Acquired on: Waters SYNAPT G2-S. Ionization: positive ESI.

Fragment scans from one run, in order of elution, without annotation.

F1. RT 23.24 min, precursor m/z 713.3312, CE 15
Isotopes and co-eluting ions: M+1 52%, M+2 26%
239.004 100
240.009 12
313.018 38
315.033 26
355.066 35
355.074 22
356.065 36
357.075 34
357.084 28
593.249 18

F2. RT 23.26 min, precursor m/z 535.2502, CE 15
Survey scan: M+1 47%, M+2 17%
179.001 100
179.999 12
180.998 9
194.996 11
253.017 68
255.011 10
255.032 81
256.032 18
257.031 17
297.079 25

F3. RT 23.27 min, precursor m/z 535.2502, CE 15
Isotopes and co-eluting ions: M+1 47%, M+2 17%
147.064 7
179.001 98
194.996 9
253.016 59
254.016 7
255.031 100
256.034 17
271.026 7
297.079 29
298.081 9

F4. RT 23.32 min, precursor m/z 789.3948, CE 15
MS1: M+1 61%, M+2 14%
65.079 42
126.093 43
150.146 42
244.083 45
415.036 55
415.378 63
417.808 100
698.182 47
699.560 45
764.044 51

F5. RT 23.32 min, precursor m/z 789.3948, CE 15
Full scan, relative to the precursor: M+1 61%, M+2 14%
329.883 100
459.420 54
493.081 65
536.002 61
574.534 58
630.468 84
699.961 53
720.596 56
738.441 54
756.583 63

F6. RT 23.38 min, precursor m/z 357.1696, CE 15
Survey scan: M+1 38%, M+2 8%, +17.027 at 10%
91.056 61
95.085 67
122.072 61
129.021 33
179.001 35
194.977 35
222.220 31
268.297 100
308.954 32
316.020 35

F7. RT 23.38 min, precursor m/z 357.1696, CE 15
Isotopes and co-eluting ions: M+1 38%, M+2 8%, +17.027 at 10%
91.056 100
119.083 36
121.068 61
179.035 35
195.031 48
215.083 26
268.302 64
314.997 36
315.997 24
316.935 23

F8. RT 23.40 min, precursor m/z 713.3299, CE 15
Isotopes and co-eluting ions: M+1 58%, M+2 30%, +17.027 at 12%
239.005 100
240.002 12
313.019 34
353.050 18
355.065 39
355.073 10
359.081 13
473.145 12
476.153 11
476.161 12

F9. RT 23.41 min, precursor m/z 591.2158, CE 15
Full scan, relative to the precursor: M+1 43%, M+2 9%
167.942 24
181.026 29
192.044 47
264.063 43
341.094 100
382.467 24
530.779 21
533.066 22
552.713 27
591.213 32

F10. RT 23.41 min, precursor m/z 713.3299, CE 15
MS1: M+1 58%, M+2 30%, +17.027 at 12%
162.939 14
239.003 100
241.215 17
313.019 44
315.036 37
316.038 22
355.053 14
355.069 52
356.067 12
475.160 23

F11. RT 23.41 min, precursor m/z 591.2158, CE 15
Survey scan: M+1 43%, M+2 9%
166.087 25
192.045 43
257.010 27
264.057 67
270.850 32
323.083 68
341.091 100
488.421 29
572.728 29
591.219 27

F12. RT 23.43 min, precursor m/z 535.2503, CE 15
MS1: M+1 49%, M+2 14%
179.001 100
179.006 17
180.000 12
180.996 15
253.016 70
254.019 21
255.032 93
256.034 25
297.073 16
297.080 18

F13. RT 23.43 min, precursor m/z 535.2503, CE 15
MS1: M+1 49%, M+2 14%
179.000 70
180.003 26
193.983 7
253.017 74
254.021 11
255.032 100
256.033 9
257.031 12
297.080 25
373.110 8

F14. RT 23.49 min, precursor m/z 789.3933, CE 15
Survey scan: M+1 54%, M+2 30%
248.072 73
382.091 100
419.066 73
572.523 89
609.644 74
614.105 79
640.096 64
654.213 81
655.303 73
760.237 63

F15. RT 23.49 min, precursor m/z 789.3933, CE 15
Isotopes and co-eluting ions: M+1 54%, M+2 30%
335.381 29
407.355 32
415.030 28
415.237 40
417.048 37
451.272 29
525.349 30
572.598 26
588.826 100
786.571 33

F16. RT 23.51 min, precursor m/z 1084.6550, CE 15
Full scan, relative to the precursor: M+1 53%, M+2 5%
105.071 10
223.152 4
251.138 6
329.195 4
330.197 11
477.278 16
771.616 5
875.180 5
1004.859 5
1084.654 100

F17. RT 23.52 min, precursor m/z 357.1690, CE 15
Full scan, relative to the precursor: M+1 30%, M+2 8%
91.055 71
118.995 45
193.838 52
223.114 43
253.930 100
253.954 61
265.204 44
301.053 44
312.823 45
324.802 48

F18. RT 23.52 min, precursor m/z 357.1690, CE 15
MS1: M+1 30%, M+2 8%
91.055 64
105.072 56
115.083 94
130.089 91
179.032 64
268.302 43
269.305 44
316.000 100
317.806 45
324.402 48

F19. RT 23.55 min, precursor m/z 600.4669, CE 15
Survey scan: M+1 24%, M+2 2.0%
245.821 63
288.152 62
307.787 66
355.421 71
394.714 100
439.657 68
543.979 71
552.299 81
576.211 76
583.438 84

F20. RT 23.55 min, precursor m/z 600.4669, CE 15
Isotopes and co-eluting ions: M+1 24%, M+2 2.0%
96.017 65
201.125 52
257.242 72
454.205 57
469.354 57
514.620 59
527.023 69
544.010 80
583.437 100
591.222 94

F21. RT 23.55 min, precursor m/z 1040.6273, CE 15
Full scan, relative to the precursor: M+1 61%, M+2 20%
105.070 20
133.091 6
225.132 7
251.141 8
329.191 12
357.282 5
933.848 4
1023.605 11
1024.614 4
1040.629 100

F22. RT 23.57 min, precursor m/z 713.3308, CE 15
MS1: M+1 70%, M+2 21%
239.004 100
240.004 30
313.022 27
341.051 18
355.066 56
356.071 16
357.083 32
390.053 16
475.159 41
528.309 17

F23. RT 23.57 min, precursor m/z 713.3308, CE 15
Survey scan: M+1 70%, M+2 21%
239.004 100
241.001 27
313.019 56
313.029 10
314.021 13
315.014 13
355.054 11
355.067 50
357.068 12
357.080 15

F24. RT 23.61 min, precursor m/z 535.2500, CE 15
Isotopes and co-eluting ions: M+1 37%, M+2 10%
179.001 82
180.000 17
180.998 8
194.996 4
253.017 51
255.033 100
256.033 30
257.028 10
297.076 18
298.077 5

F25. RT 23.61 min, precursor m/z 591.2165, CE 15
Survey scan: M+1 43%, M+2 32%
81.071 59
251.144 36
269.268 33
278.999 32
284.982 33
427.221 100
435.719 30
510.539 57
591.215 61
591.224 33

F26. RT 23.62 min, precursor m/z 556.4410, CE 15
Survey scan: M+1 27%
215.140 51
223.065 35
239.147 23
282.229 37
357.065 23
397.220 27
423.966 23
458.004 43
539.423 100
540.413 23

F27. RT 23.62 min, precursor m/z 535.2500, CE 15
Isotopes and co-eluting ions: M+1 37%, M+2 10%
179.001 100
180.000 22
194.996 19
238.998 10
253.015 85
254.018 28
255.032 94
256.033 26
273.043 9
297.079 18

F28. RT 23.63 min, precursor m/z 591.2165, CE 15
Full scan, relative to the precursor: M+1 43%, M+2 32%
247.207 28
250.306 18
317.924 17
359.171 16
533.072 14
591.221 100

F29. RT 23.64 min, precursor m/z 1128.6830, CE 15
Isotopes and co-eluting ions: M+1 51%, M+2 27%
105.070 13
133.085 6
175.099 4
329.186 10
477.278 15
571.014 5
655.285 5
819.277 5
1112.661 4
1128.682 100

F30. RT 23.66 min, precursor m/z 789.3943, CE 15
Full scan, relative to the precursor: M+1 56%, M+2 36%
130.012 73
262.733 68
317.039 70
371.937 100
375.004 85
433.068 83
469.128 71
510.856 70
541.262 76
612.144 89

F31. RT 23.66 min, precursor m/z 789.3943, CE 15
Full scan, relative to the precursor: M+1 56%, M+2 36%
135.063 86
300.960 52
375.003 77
376.002 77
499.083 52
653.192 64
653.217 70
654.203 55
714.138 52
748.536 100

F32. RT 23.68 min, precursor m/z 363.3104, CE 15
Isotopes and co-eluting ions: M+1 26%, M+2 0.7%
90.065 50
208.038 45
208.972 100
260.027 43
284.200 62
301.003 57
301.258 62

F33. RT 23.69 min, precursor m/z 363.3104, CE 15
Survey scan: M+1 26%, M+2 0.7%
69.043 92
89.060 62
217.065 87
270.956 56
284.971 54
286.308 95
298.904 72
330.997 49
345.938 41
355.956 100

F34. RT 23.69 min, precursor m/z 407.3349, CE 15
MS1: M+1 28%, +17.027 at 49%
75.025 83
81.103 66
119.108 78
144.171 77
253.293 83
276.986 100
325.120 77
371.987 77
372.956 100
393.848 96

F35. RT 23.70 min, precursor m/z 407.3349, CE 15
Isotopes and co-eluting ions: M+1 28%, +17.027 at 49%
89.061 100
181.048 39
227.056 62
231.064 40
237.011 75
339.157 64
366.015 38
367.203 43
390.953 42
391.960 55

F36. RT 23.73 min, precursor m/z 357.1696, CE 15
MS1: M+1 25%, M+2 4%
80.883 98
119.085 55
150.806 71
235.897 54
258.189 45
268.296 93
274.727 100
298.948 57
300.676 98
316.004 45

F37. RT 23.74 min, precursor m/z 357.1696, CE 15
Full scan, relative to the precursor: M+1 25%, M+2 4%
116.963 28
118.998 46
119.016 54
134.097 50
180.037 34
192.976 28
268.298 100
269.305 26
292.988 26
338.144 35

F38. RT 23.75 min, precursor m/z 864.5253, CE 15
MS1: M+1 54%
89.062 18
105.070 38
251.141 18
329.189 32
433.248 13
477.276 13
743.446 24
848.502 16
849.516 16
864.527 100

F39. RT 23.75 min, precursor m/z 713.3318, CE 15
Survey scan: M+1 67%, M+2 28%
239.005 100
240.008 28
313.020 93
313.027 44
314.023 54
355.060 52
355.071 47
356.065 33
357.076 51
475.154 29

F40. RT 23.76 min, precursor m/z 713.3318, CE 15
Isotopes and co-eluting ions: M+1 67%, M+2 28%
239.007 100
240.005 58
313.017 19
315.017 25
315.036 49
355.066 55
356.073 16
357.081 31
358.086 28
593.232 20

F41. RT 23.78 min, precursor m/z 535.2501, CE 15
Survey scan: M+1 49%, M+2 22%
179.001 68
180.003 5
192.982 5
194.997 5
253.016 49
255.032 100
256.034 14
257.028 12
297.080 14
299.078 6

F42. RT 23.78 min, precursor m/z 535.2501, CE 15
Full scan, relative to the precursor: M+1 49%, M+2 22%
179.001 94
180.001 48
180.997 15
194.993 15
210.989 15
253.018 61
255.032 100
256.033 35
297.077 37
298.080 22

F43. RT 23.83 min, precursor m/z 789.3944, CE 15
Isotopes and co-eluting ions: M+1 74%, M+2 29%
135.063 94
144.928 75
235.732 90
373.189 78
389.984 96
415.036 100
575.986 73
609.970 78
774.297 88
776.717 75

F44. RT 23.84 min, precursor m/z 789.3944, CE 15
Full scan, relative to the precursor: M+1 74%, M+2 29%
135.062 65
318.925 49
362.118 53
415.034 80
494.095 53
595.214 78
615.070 51
693.347 94
773.299 100
775.114 69

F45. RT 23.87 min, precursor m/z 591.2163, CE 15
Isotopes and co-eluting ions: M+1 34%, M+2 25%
118.021 32
172.035 38
222.213 33
230.824 37
354.390 34
409.413 32
468.076 38
480.711 54
514.689 43
591.213 100

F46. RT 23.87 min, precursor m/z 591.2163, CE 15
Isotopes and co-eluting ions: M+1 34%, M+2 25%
278.934 23
342.830 24
356.430 35
407.355 48
429.284 31
466.936 23
527.355 31
534.007 24
576.666 21
591.216 100

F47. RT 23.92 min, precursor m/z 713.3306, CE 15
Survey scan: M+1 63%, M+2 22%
239.005 100
240.005 70
241.000 47
313.016 76
313.026 28
314.021 31
315.034 38
355.066 86
357.081 62
358.089 33

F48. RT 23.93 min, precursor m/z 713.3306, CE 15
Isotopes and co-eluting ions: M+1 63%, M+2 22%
239.003 100
313.017 29
316.028 13
353.047 14
355.067 48
357.077 11
357.086 11
476.170 10
593.236 13
611.585 11

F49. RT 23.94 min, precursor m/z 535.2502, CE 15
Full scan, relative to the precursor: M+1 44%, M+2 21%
179.001 92
192.980 10
194.997 25
253.017 100
254.016 16
255.031 71
256.033 27
257.030 15
295.064 10
297.076 16

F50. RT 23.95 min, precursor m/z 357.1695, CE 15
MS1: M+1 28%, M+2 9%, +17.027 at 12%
91.054 68
117.068 29
207.933 26
211.991 28
242.185 27
268.296 100
268.305 25
282.203 29
316.279 29
316.989 33

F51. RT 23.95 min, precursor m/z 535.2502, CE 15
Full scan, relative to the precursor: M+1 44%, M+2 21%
179.000 98
180.000 13
253.017 76
254.016 17
255.014 16
255.032 100
256.033 21
264.040 7
297.081 26
299.078 8

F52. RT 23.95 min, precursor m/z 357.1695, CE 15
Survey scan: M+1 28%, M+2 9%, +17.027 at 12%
103.010 41
119.000 34
135.059 38
186.103 100
224.142 74
226.913 79
254.925 38
268.298 40
312.950 51
316.922 49

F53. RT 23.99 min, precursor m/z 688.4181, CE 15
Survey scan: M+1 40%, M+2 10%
89.060 55
105.072 44
106.913 65
121.064 74
177.109 50
359.208 45
464.275 45
496.471 51
567.331 60
688.420 100

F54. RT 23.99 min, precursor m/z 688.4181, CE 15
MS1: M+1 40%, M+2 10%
87.046 36
105.069 38
269.153 45
359.209 35
361.115 31
463.268 100
567.336 77
568.333 39
594.303 29
688.416 31

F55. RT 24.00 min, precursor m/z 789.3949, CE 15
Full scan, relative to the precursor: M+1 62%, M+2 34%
75.940 57
161.080 57
363.421 83
403.814 100
506.102 56
600.210 75
630.136 55
654.627 59
665.933 56
748.783 60

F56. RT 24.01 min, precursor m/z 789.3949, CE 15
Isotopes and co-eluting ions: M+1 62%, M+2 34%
371.167 33
372.986 35
498.856 38
533.111 86
623.010 35
630.675 41
655.217 100
661.489 81
731.983 35
774.298 98

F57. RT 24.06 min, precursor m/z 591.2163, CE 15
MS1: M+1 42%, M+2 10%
171.197 100
309.781 77
312.662 70
320.177 78
340.096 62
344.325 58
363.296 78
426.301 77
448.027 87
544.681 68

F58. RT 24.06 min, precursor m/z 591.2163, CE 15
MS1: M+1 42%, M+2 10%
65.914 39
153.996 37
348.891 54
372.798 47
407.765 58
457.360 80
488.840 35
555.697 37
586.150 40
591.219 100

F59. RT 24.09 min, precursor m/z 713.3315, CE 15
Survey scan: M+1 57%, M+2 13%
70.979 17
239.005 100
240.003 18
312.933 30
313.017 24
314.016 14
315.027 24
315.039 27
355.066 35
356.066 20

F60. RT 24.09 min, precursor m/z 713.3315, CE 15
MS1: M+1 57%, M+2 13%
239.004 100
240.002 42
241.004 23
313.020 88
314.022 14
315.037 17
355.068 48
356.063 15
357.082 15
358.082 16

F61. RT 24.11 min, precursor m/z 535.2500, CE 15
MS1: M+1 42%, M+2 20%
179.001 81
180.996 12
194.995 9
253.017 100
254.019 16
255.033 75
256.033 13
257.026 8
297.079 15
395.295 6

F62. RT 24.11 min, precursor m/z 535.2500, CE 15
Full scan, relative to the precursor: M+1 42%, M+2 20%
179.001 96
180.000 13
181.001 12
192.980 11
253.017 86
254.019 27
255.017 15
255.032 100
256.031 21
297.078 28

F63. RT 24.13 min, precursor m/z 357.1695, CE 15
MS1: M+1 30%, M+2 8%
74.086 41
91.055 100
151.925 36
173.086 69
211.015 39
252.946 41
273.247 52
292.892 98
303.689 45
339.899 51

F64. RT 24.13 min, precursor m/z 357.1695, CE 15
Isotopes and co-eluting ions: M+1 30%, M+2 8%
60.022 23
91.054 18
119.088 39
226.923 22
242.762 20
250.784 32
268.300 100
269.302 15
298.918 23
342.715 19

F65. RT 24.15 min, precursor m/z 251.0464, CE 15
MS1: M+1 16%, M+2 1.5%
75.019 15
147.922 13
152.061 22
192.980 100
194.052 27
194.959 11
195.031 16
210.011 12
217.210 13
251.048 23

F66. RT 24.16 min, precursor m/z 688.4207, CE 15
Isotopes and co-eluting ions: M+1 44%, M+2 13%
105.070 38
121.063 40
133.085 35
226.128 27
327.183 28
359.211 39
463.267 100
463.286 27
567.332 77
568.328 37

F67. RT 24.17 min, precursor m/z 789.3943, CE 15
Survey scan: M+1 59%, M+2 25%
86.916 89
136.817 62
263.179 61
266.281 70
287.960 72
375.009 62
382.692 62
413.019 100
698.747 72
753.639 77

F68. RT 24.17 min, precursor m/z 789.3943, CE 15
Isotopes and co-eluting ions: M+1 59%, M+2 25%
314.220 100
372.995 58
483.224 55
639.053 49
642.792 58
653.191 54
654.203 58
700.185 59
771.565 62
778.257 49

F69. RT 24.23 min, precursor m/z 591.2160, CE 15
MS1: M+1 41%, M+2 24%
76.067 55
310.965 72
462.465 50
466.062 51
467.494 43
477.508 50
520.401 80
554.661 48
565.394 100
568.371 43

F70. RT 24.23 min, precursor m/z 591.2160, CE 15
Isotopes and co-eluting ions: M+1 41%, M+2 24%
50.033 68
83.063 82
129.135 100
236.958 50
329.971 50
383.868 77
398.822 63
453.885 60
527.188 44
563.303 52

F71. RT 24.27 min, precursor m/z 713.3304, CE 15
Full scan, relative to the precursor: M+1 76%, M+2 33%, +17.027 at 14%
239.004 100
240.003 30
241.005 26
313.018 64
314.023 20
355.067 57
356.069 22
357.075 21
357.085 28
475.159 24

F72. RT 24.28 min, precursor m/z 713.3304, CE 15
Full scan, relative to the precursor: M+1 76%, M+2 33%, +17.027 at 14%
239.003 100
240.006 25
241.002 19
313.020 64
314.022 25
315.016 23
315.034 35
355.066 27
357.082 25
713.338 16

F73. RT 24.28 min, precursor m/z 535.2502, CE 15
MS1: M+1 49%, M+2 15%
179.000 75
180.001 18
180.997 10
192.980 9
194.994 10
253.016 69
254.016 13
255.032 100
256.033 22
297.078 29

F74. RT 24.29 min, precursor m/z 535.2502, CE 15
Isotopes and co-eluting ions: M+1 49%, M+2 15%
179.001 96
180.003 28
192.981 8
194.995 15
253.017 72
254.017 16
255.032 100
256.032 18
297.077 28
298.078 8

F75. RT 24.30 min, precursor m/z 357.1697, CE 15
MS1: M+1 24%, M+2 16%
87.911 66
91.055 80
156.173 77
167.189 66
180.876 64
227.765 57
267.991 93
268.303 100
286.038 77
315.787 85

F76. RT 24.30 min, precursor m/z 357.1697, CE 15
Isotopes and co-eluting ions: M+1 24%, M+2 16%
68.956 17
179.038 26
181.025 22
194.855 29
209.010 20
252.983 35
257.269 18
268.300 100
328.954 29
331.060 18

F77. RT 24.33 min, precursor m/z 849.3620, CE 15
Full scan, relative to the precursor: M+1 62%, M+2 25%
308.781 97
360.979 62
452.389 67
622.717 100
627.065 75
630.376 71
641.324 97
711.722 75
724.360 71
813.383 95

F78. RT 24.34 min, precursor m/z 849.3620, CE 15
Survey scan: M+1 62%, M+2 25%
262.724 81
276.916 100
417.127 78
475.000 89
517.004 65
705.010 65
732.075 70
758.640 75
769.841 57
796.924 65

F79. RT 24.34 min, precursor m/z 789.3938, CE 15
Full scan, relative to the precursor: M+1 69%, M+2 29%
100.851 74
374.999 74
437.295 51
504.139 50
522.672 48
567.931 64
641.917 100
642.237 52
644.957 77
654.208 47

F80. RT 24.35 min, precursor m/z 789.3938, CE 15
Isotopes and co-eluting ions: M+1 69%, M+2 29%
135.064 88
409.874 72
533.113 70
596.101 57
611.234 65
619.547 70
653.205 100
692.371 68
752.738 57
773.557 60

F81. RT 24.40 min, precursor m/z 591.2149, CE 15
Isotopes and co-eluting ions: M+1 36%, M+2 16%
135.015 50
230.890 44
242.918 45
297.711 64
323.882 37
413.135 31
513.890 34
530.996 39
551.540 47
591.218 100

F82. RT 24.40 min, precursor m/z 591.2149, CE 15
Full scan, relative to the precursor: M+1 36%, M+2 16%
246.827 41
249.833 19
332.302 26
338.345 19
385.097 21
406.708 30
487.501 21
509.397 37
515.201 28
591.210 100

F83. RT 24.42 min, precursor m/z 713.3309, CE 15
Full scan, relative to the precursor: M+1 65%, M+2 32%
239.003 81
239.008 24
240.004 46
240.996 18
313.020 53
315.035 29
329.235 19
353.049 26
355.063 100
357.082 49

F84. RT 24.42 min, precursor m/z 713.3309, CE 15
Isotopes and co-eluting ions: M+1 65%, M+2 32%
239.004 100
240.007 17
241.005 45
313.020 75
315.037 51
355.064 79
356.065 25
357.066 39
357.082 48
358.064 21

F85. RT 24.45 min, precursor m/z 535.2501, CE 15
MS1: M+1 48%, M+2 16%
179.001 97
180.003 11
194.992 14
253.015 77
254.019 15
255.032 100
256.034 20
257.029 14
297.081 16
415.160 8

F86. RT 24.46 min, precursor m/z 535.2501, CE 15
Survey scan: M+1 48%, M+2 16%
179.001 100
180.000 18
180.997 16
194.996 13
253.017 50
254.018 22
255.032 95
256.032 17
297.077 18
298.082 7

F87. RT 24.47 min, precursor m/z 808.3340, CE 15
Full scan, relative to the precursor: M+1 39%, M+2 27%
298.972 35
374.999 100
413.021 46
415.028 29
416.031 26
653.201 62
653.214 35
654.202 59
773.295 40
774.300 51

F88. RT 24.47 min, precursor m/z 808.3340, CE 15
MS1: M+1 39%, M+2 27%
135.062 20
223.096 23
375.002 100
376.003 33
413.018 47
415.028 45
653.208 38
654.205 27
773.292 35
774.294 23

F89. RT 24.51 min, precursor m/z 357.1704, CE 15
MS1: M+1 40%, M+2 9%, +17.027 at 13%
91.055 61
119.085 56
133.023 61
135.916 82
160.007 79
205.776 61
268.304 100
299.280 88
336.383 70
343.401 61

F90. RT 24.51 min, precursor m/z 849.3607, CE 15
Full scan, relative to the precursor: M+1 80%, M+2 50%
167.150 56
393.838 44
394.685 48
413.859 56
473.485 52
615.671 67
628.843 56
707.385 62
799.916 100
834.266 62

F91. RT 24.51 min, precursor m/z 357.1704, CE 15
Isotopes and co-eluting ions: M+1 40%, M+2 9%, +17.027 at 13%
91.056 28
150.052 18
161.056 20
179.036 20
201.163 20
236.969 20
268.026 34
268.303 100
314.995 21
343.267 26

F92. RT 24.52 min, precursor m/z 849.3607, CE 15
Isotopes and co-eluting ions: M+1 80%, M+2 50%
135.061 75
380.273 91
491.275 100
567.409 89
647.229 49
660.706 85
677.246 100
686.648 53
790.136 58
833.271 50

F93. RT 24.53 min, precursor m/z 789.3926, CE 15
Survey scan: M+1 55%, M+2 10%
135.063 100
161.080 54
209.114 44
253.057 41
310.708 45
322.232 56
493.087 41
611.156 57
716.751 70
780.910 40

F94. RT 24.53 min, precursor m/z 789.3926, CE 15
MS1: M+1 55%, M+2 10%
268.034 50
290.271 52
314.969 56
375.006 100
394.429 56
413.025 62
444.656 62
654.195 65
679.293 60
735.242 71

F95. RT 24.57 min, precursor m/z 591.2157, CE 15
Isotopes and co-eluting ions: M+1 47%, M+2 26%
249.240 53
280.830 45
311.966 47
388.720 38
452.209 39
462.838 47
478.981 46
522.803 57
587.112 63
591.212 100

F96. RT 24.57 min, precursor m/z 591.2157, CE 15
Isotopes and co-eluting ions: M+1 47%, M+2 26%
109.076 89
229.184 53
271.979 80
292.356 61
315.003 59
350.656 56
369.788 43
435.811 89
569.462 72
591.219 100

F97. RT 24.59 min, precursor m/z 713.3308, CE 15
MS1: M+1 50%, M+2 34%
239.004 100
240.004 28
313.021 50
314.016 18
315.041 26
353.048 17
355.066 29
355.072 18
357.079 46
476.158 17

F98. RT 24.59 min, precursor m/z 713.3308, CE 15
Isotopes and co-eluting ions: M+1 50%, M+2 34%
238.999 26
239.005 100
313.020 57
314.031 15
315.036 24
353.048 19
355.067 83
356.071 22
357.082 34
473.143 19

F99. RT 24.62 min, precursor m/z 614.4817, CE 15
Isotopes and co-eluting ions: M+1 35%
124.861 59
136.999 57
238.947 44
265.161 37
334.784 36
358.045 43
397.248 36
436.491 100
569.714 59
601.283 44

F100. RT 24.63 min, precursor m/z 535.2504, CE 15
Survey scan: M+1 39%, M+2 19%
179.002 100
180.002 23
181.000 12
192.978 14
253.016 77
254.015 18
254.023 9
255.032 67
256.034 23
297.078 18
